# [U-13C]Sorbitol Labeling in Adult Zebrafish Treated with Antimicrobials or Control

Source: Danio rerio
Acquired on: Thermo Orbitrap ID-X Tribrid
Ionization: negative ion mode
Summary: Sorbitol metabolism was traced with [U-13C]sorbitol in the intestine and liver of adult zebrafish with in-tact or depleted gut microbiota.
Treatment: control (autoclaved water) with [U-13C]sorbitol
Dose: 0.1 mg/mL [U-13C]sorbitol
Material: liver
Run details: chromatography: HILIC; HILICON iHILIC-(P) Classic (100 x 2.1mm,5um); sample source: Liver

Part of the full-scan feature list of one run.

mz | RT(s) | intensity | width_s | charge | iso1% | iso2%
256.902 | 948 | 4.8e3 | 60 | - | - | -
101.061 | 948 | 3.7e3 | 14 | - | - | -
82.041 | 948 | 3.2e3 | 4 | - | - | -
243.011 | 948 | 4.8e3 | 5 | - | - | -
127.898 | 948 | 3.6e3 | 11 | - | - | -
248.975 | 948 | 3.5e3 | 4 | - | - | -
78.959 | 949 | 4.4e4 | 13 | - | - | -
120.038 | 949 | 2.0e4 | 8 | - | - | -
173.423 | 951 | 2.9e3 | 10 | - | - | -
579.027 | 951 | 1.6e4 | 10 | 1 | 22 | 6
141.013 | 951 | 3.3e3 | 4 | - | - | -
121.032 | 952 | 4.5e3 | 5 | - | - | -
289.009 | 952 | 4.6e3 | 7 | - | - | -
155.002 | 953 | 8.8e4 | 8 | 1 | 1 | -
141.014 | 953 | 4.4e3 | 11 | - | - | -
402.995 | 953 | 3.5e3 | 8 | - | - | -
123.902 | 954 | 9.9e4 | 67 | - | - | -
130.087 | 954 | 2.0e4 | 22 | - | - | -
120.038 | 954 | 1.8e4 | 10 | - | - | -
118.993 | 954 | 1.7e4 | 55 | - | - | -
151.043 | 954 | 3.0e3 | 14 | - | - | -
68.996 | 954 | 4.6e4 | 50 | - | - | -
174.952 | 954 | 2.0e4 | 7 | - | - | -
248.975 | 955 | 3.8e3 | 7 | - | - | -
121.031 | 955 | 5.6e3 | 18 | - | - | -
113.000 | 955 | 4.8e3 | 2 | - | - | -
201.027 | 956 | 6.1e3 | 5 | - | - | -
125.900 | 957 | 4.2e4 | 7 | - | - | -
151.043 | 958 | 3.4e3 | 39 | - | - | -
75.009 | 958 | 3.0e3 | 5 | - | - | -
173.424 | 958 | 3.0e3 | 7 | - | - | -
256.961 | 960 | 5.5e3 | 6 | - | - | -
88.004 | 960 | 3.4e3 | 4 | - | - | -
125.900 | 960 | 3.3e4 | 5 | - | - | -
155.002 | 961 | 8.9e4 | 8 | - | - | -
121.031 | 963 | 5.0e3 | 5 | - | - | -
99.020 | 963 | 3.0e3 | 5 | - | - | -
78.959 | 964 | 3.4e4 | 4 | - | - | -
112.051 | 964 | 8.4e3 | 23 | - | - | -
119.037 | 964 | 1.1e4 | 8 | - | - | -
